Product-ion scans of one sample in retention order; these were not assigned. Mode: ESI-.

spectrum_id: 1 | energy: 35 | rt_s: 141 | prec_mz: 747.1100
443.4205 -> I=999
//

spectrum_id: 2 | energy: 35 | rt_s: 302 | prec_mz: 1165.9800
859.5685 -> I=654
906.0258 -> I=228
991.2949 -> I=286
1005.5930 -> I=693
1094.4587 -> I=386
1097.8386 -> I=819
1146.1873 -> I=471
1147.3781 -> I=513
1151.3518 -> I=999
//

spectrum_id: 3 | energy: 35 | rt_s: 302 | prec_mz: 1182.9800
613.0331 -> I=141
984.2471 -> I=165
1039.9406 -> I=135
1097.6754 -> I=132
1102.7037 -> I=347
1136.3433 -> I=79
1138.4407 -> I=189
1146.5190 -> I=999
//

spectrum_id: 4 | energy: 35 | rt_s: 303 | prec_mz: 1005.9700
339.2906 -> I=261
644.0985 -> I=674
684.0811 -> I=561
773.5416 -> I=999
834.2151 -> I=291
945.8999 -> I=774
965.8804 -> I=466
977.7727 -> I=472
978.4543 -> I=845
986.1096 -> I=824
//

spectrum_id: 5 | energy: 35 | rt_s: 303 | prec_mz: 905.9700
757.6004 -> I=93
759.5156 -> I=999
815.5590 -> I=403
816.4809 -> I=316
831.7811 -> I=181
833.5406 -> I=290
859.7767 -> I=267
862.5985 -> I=173
873.3034 -> I=161
886.0042 -> I=90
//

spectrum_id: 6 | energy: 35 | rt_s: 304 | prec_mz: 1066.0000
887.7538 -> I=125
906.1945 -> I=999
918.2300 -> I=208
919.5031 -> I=523
920.4325 -> I=263
929.5116 -> I=163
975.3248 -> I=774
992.6475 -> I=564
1019.3877 -> I=406
1022.6876 -> I=208
//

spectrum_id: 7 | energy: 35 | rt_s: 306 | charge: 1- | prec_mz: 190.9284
146.8502 -> I=999
//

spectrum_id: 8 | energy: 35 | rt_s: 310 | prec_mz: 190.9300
146.8714 -> I=999
//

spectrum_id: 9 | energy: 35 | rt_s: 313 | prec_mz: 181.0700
58.9496 -> I=192
72.9032 -> I=222
88.9101 -> I=576
101.0154 -> I=913
112.9999 -> I=304
118.9330 -> I=473
130.9341 -> I=224
136.8912 -> I=398
143.0058 -> I=214
163.0130 -> I=999
//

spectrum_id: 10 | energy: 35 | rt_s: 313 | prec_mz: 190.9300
146.8181 -> I=999
172.9414 -> I=32
//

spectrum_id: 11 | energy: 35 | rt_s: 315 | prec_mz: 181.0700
58.9205 -> I=166
88.9283 -> I=626
100.9249 -> I=705
112.9229 -> I=291
118.8361 -> I=525
130.9040 -> I=258
136.8292 -> I=281
148.9732 -> I=102
160.9901 -> I=135
163.0130 -> I=999
//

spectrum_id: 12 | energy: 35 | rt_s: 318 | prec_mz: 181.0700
70.9813 -> I=162
84.8941 -> I=160
88.8818 -> I=528
100.9796 -> I=779
112.8751 -> I=267
118.9046 -> I=526
131.0206 -> I=177
136.8468 -> I=412
161.0116 -> I=148
162.9448 -> I=999
//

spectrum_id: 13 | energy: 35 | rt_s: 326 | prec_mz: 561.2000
315.0212 -> I=422
472.9406 -> I=422
515.3753 -> I=540
525.0640 -> I=805
525.6917 -> I=358
533.0076 -> I=429
542.8431 -> I=999
545.6443 -> I=401
551.8098 -> I=517
552.7902 -> I=447
//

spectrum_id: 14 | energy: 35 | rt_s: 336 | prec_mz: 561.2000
457.7849 -> I=233
470.6637 -> I=175
473.1613 -> I=202
488.9728 -> I=535
492.9576 -> I=248
514.5918 -> I=549
516.8301 -> I=268
537.2299 -> I=320
539.1512 -> I=316
542.6418 -> I=999
//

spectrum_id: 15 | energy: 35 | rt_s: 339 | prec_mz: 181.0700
58.9571 -> I=100
71.0770 -> I=103
88.8807 -> I=539
112.9711 -> I=260
114.9658 -> I=181
118.8983 -> I=485
130.9470 -> I=308
136.8771 -> I=516
143.0808 -> I=112
163.0517 -> I=999
//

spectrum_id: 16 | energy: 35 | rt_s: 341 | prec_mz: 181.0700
88.9304 -> I=540
100.8649 -> I=742
112.9692 -> I=196
114.9087 -> I=202
118.9650 -> I=463
130.9337 -> I=174
136.9180 -> I=394
143.0089 -> I=137
148.9880 -> I=290
162.9440 -> I=999
//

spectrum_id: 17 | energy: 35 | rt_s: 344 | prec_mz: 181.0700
85.0425 -> I=135
88.9629 -> I=751
100.9916 -> I=799
112.9353 -> I=238
114.8631 -> I=186
118.8767 -> I=563
136.8612 -> I=603
143.0032 -> I=124
148.9710 -> I=159
163.0546 -> I=999
//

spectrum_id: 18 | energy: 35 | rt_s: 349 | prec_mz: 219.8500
147.0147 -> I=57
173.0029 -> I=341
174.2020 -> I=81
176.0699 -> I=200
183.8372 -> I=145
185.0339 -> I=75
192.0493 -> I=168
201.8341 -> I=999
203.0519 -> I=51
204.9185 -> I=121
//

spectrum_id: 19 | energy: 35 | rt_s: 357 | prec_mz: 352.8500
190.8592 -> I=72
262.9272 -> I=999
264.8589 -> I=39
306.1605 -> I=33
307.0795 -> I=87
308.6716 -> I=71
334.8592 -> I=77
//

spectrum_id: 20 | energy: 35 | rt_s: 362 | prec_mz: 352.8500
190.9578 -> I=55
262.7734 -> I=999
264.9128 -> I=54
306.9717 -> I=195
308.9659 -> I=279
325.1051 -> I=30
335.0656 -> I=114
//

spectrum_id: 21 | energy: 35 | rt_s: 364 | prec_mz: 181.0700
88.8860 -> I=437
100.9915 -> I=874
113.0462 -> I=225
114.9808 -> I=308
119.0116 -> I=602
130.9602 -> I=377
136.8278 -> I=366
143.0052 -> I=147
148.8911 -> I=139
163.0197 -> I=999
//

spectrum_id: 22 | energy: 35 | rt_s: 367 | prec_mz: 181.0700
72.8825 -> I=115
88.9550 -> I=709
100.8888 -> I=999
112.9964 -> I=388
114.9039 -> I=226
118.9006 -> I=562
130.9573 -> I=324
148.8225 -> I=261
160.9974 -> I=139
162.9911 -> I=929
//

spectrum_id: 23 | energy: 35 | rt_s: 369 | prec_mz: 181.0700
58.9228 -> I=227
88.9245 -> I=608
100.9420 -> I=583
112.9351 -> I=444
115.0052 -> I=165
118.9677 -> I=568
131.0130 -> I=201
136.8327 -> I=307
142.9847 -> I=207
162.9727 -> I=999
//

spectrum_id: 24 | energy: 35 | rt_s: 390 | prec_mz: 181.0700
58.9041 -> I=200
88.8749 -> I=519
100.8985 -> I=999
112.9228 -> I=269
118.9184 -> I=416
130.9843 -> I=164
136.8758 -> I=381
148.9575 -> I=155
160.9502 -> I=151
163.0986 -> I=883
//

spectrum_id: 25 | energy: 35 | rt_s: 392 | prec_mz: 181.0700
88.8848 -> I=611
100.9474 -> I=756
112.9561 -> I=213
114.8760 -> I=212
118.9391 -> I=572
130.9823 -> I=284
136.8758 -> I=360
142.9228 -> I=213
148.9544 -> I=155
163.0621 -> I=999
//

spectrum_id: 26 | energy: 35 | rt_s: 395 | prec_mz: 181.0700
72.8938 -> I=221
88.9624 -> I=712
100.9180 -> I=971
112.8948 -> I=279
114.8821 -> I=140
118.8528 -> I=613
131.0247 -> I=315
143.0657 -> I=280
148.9257 -> I=203
162.9925 -> I=999
//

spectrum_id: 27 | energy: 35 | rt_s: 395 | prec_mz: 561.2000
414.9172 -> I=135
416.0398 -> I=275
427.3502 -> I=247
476.9409 -> I=142
487.8557 -> I=186
514.9158 -> I=999
537.7741 -> I=320
542.7516 -> I=453
543.6231 -> I=610
553.0900 -> I=435
//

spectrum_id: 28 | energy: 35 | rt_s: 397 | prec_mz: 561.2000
470.7211 -> I=159
486.8602 -> I=259
508.4240 -> I=393
514.9432 -> I=509
515.8597 -> I=127
516.8545 -> I=258
537.3018 -> I=481
542.6748 -> I=999
551.3121 -> I=311
552.3793 -> I=342
//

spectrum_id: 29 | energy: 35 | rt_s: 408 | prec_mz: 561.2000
170.9775 -> I=65
426.8221 -> I=169
472.9298 -> I=315
508.9468 -> I=47
514.7984 -> I=999
515.7255 -> I=177
516.4173 -> I=46
517.6245 -> I=62
538.1054 -> I=133
552.8495 -> I=709
//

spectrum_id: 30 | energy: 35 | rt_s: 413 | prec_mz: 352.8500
190.7788 -> I=71
218.9103 -> I=123
234.9567 -> I=37
262.9016 -> I=999
264.8004 -> I=138
280.9116 -> I=32
307.0108 -> I=232
308.9661 -> I=212
323.1787 -> I=37
336.7895 -> I=91
//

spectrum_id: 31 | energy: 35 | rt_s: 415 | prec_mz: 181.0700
88.9002 -> I=674
100.9512 -> I=976
112.9440 -> I=305
114.8688 -> I=195
118.9272 -> I=532
130.8923 -> I=195
136.8612 -> I=440
143.0295 -> I=157
148.9724 -> I=167
163.0427 -> I=999
//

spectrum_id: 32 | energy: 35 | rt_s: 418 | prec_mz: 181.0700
70.9884 -> I=135
100.9123 -> I=739
112.9927 -> I=300
118.9221 -> I=576
131.0593 -> I=247
136.9121 -> I=364
143.0524 -> I=187
160.9671 -> I=83
163.0909 -> I=999
165.8357 -> I=82
//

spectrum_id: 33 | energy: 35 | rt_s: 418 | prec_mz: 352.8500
218.9152 -> I=91
262.9247 -> I=999
264.9491 -> I=69
307.1292 -> I=66
308.8768 -> I=193
334.8567 -> I=57
//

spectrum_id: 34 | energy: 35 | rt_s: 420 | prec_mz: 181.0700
88.9558 -> I=395
100.9231 -> I=705
113.0152 -> I=277
114.9917 -> I=192
118.9927 -> I=576
136.9247 -> I=339
142.9056 -> I=160
148.9311 -> I=162
161.0103 -> I=293
163.0228 -> I=999
//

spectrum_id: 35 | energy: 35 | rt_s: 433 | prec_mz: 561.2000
472.8159 -> I=494
473.7422 -> I=406
493.0032 -> I=267
514.4664 -> I=774
516.5336 -> I=696
517.6289 -> I=221
538.5133 -> I=313
543.3696 -> I=346
544.2167 -> I=238
551.6379 -> I=999
//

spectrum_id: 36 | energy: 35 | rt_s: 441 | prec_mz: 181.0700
58.8954 -> I=156
72.8768 -> I=126
88.9221 -> I=384
100.9351 -> I=584
112.8394 -> I=257
114.9909 -> I=135
118.8706 -> I=430
130.9615 -> I=159
148.8185 -> I=150
162.9915 -> I=999
//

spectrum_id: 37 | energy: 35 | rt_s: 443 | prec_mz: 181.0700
88.9030 -> I=860
100.9329 -> I=999
112.9763 -> I=473
118.8884 -> I=474
130.9506 -> I=269
136.8367 -> I=462
143.0005 -> I=186
145.0356 -> I=112
161.0436 -> I=279
163.0891 -> I=940
//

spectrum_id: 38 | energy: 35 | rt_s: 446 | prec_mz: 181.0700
58.9417 -> I=238
88.9069 -> I=449
100.9661 -> I=999
112.9649 -> I=260
118.9037 -> I=383
130.9795 -> I=271
136.8840 -> I=255
142.9513 -> I=303
161.0688 -> I=247
163.0512 -> I=898
//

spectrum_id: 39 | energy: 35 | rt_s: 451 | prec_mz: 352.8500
190.8846 -> I=122
218.7826 -> I=33
262.8984 -> I=999
264.7743 -> I=99
280.1211 -> I=21
306.9783 -> I=273
308.9771 -> I=44
324.8293 -> I=27
335.0277 -> I=50
//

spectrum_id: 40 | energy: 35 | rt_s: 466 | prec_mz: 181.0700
58.9087 -> I=153
70.9095 -> I=172
100.8669 -> I=931
112.9629 -> I=208
115.0024 -> I=176
118.8456 -> I=539
136.9040 -> I=221
142.9785 -> I=257
149.0474 -> I=282
162.9844 -> I=999
//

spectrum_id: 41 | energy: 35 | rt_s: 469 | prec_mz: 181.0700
88.9447 -> I=867
100.8962 -> I=999
112.9513 -> I=323
118.9295 -> I=482
130.9284 -> I=177
136.9125 -> I=367
143.0360 -> I=203
148.9274 -> I=138
161.0054 -> I=129
162.9532 -> I=843
//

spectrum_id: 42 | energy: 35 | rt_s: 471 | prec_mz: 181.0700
70.9034 -> I=115
88.9082 -> I=689
100.9986 -> I=875
112.9678 -> I=223
114.9852 -> I=137
118.9139 -> I=532
130.9154 -> I=153
143.0696 -> I=197
148.9810 -> I=140
162.9782 -> I=999
//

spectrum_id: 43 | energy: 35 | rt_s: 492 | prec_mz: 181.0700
72.9174 -> I=175
88.8895 -> I=539
100.9852 -> I=999
112.8768 -> I=225
118.8911 -> I=538
130.9817 -> I=167
136.8461 -> I=340
142.8899 -> I=255
149.0213 -> I=223
163.0510 -> I=835
//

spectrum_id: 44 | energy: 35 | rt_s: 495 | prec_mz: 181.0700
58.9740 -> I=310
71.0306 -> I=257
88.8616 -> I=728
100.8717 -> I=998
112.9089 -> I=394
114.8475 -> I=229
130.9536 -> I=313
136.9621 -> I=316
143.1493 -> I=229
163.1007 -> I=999
//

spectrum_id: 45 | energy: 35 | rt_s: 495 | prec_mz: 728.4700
525.8841 -> I=524
588.7113 -> I=305
589.5599 -> I=539
600.0367 -> I=846
617.3314 -> I=454
627.6744 -> I=449
654.8574 -> I=999
659.7693 -> I=579
680.2809 -> I=418
700.4348 -> I=756
//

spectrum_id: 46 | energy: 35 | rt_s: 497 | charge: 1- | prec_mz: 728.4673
575.6738 -> I=999
582.7343 -> I=165
637.0290 -> I=588
638.3917 -> I=306
681.3962 -> I=219
682.1551 -> I=210
682.9059 -> I=765
685.0316 -> I=225
//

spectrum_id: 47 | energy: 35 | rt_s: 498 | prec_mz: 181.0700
58.9040 -> I=251
84.8787 -> I=140
88.8707 -> I=558
100.9502 -> I=958
112.8967 -> I=215
118.8706 -> I=573
130.9684 -> I=207
136.8619 -> I=210
142.9952 -> I=284
163.0249 -> I=999
//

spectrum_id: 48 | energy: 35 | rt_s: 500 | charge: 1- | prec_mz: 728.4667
343.2060 -> I=166
621.6716 -> I=205
622.8464 -> I=440
626.9498 -> I=230
663.1169 -> I=224
682.4028 -> I=999
691.8417 -> I=345
696.3476 -> I=703
697.8359 -> I=274
698.6502 -> I=189
//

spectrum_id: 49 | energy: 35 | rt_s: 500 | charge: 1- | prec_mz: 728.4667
561.0428 -> I=490
582.8524 -> I=406
588.5744 -> I=458
673.9586 -> I=127
682.5729 -> I=519
685.6370 -> I=999
711.7481 -> I=180
722.1740 -> I=535
//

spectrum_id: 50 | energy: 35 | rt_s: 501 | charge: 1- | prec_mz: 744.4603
607.7267 -> I=190
656.7106 -> I=210
666.9663 -> I=655
671.1859 -> I=370
697.7938 -> I=179
698.7328 -> I=999
702.8752 -> I=946
711.6614 -> I=140
714.7664 -> I=987
726.2297 -> I=336
//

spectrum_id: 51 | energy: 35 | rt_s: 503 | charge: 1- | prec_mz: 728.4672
538.3878 -> I=899
600.8186 -> I=691
611.0823 -> I=999
641.6202 -> I=206
682.8170 -> I=866
684.5214 -> I=77
685.6635 -> I=397
697.8679 -> I=588
702.7488 -> I=914
//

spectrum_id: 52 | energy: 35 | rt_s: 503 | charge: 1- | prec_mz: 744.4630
400.0481 -> I=99
438.7140 -> I=161
469.4713 -> I=215
609.6484 -> I=85
656.8760 -> I=59
676.7380 -> I=55
697.7802 -> I=999
698.5203 -> I=135
700.2388 -> I=93
//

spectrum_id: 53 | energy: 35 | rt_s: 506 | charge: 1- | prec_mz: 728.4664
551.0057 -> I=457
582.6579 -> I=545
613.5096 -> I=949
641.8576 -> I=399
684.1211 -> I=999
699.7941 -> I=600
706.7535 -> I=758
710.6450 -> I=833
711.8041 -> I=340
714.8565 -> I=833
//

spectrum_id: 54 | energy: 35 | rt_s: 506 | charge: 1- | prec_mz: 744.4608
469.3432 -> I=403
609.7521 -> I=397
632.1435 -> I=671
697.7838 -> I=427
698.8448 -> I=573
712.2648 -> I=484
726.6096 -> I=999
//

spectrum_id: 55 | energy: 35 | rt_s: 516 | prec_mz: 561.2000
356.2685 -> I=149
386.3051 -> I=95
493.8668 -> I=171
508.3835 -> I=249
515.6868 -> I=293
530.4736 -> I=176
537.4699 -> I=885
539.9592 -> I=226
540.8154 -> I=198
542.5632 -> I=999
//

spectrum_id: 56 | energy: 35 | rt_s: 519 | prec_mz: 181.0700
70.9356 -> I=163
88.9134 -> I=572
100.9583 -> I=765
112.9946 -> I=275
118.9562 -> I=684
130.9597 -> I=316
136.8642 -> I=216
143.0007 -> I=316
148.8175 -> I=176
163.0602 -> I=999
//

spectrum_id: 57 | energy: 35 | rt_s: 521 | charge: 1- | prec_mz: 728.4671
236.8271 -> I=502
526.5302 -> I=428
564.4926 -> I=300
622.7807 -> I=374
624.4631 -> I=811
638.6395 -> I=863
639.7260 -> I=251
641.0673 -> I=467
690.9798 -> I=577
705.0551 -> I=999
//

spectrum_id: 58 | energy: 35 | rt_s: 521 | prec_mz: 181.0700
58.9545 -> I=111
84.8929 -> I=149
88.9335 -> I=548
100.9113 -> I=784
112.9651 -> I=283
118.9483 -> I=414
130.9363 -> I=255
143.0123 -> I=130
149.0727 -> I=79
163.0244 -> I=999
//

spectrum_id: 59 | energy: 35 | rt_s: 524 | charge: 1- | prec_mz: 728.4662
321.8159 -> I=234
343.7073 -> I=505
536.6808 -> I=222
647.4772 -> I=472
668.2631 -> I=699
681.6803 -> I=218
684.8122 -> I=161
691.6747 -> I=999
710.2756 -> I=556
718.9245 -> I=159
//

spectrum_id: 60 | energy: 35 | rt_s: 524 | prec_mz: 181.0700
70.9269 -> I=190
88.9686 -> I=618
100.9310 -> I=780
112.9731 -> I=487
114.9624 -> I=226
118.9204 -> I=561
130.9868 -> I=332
136.8517 -> I=303
143.0179 -> I=338
163.0881 -> I=999
//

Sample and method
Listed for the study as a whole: food metagenome, blank sample
Mass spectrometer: LTQ-FT (Thermo Fisher Scientific)
This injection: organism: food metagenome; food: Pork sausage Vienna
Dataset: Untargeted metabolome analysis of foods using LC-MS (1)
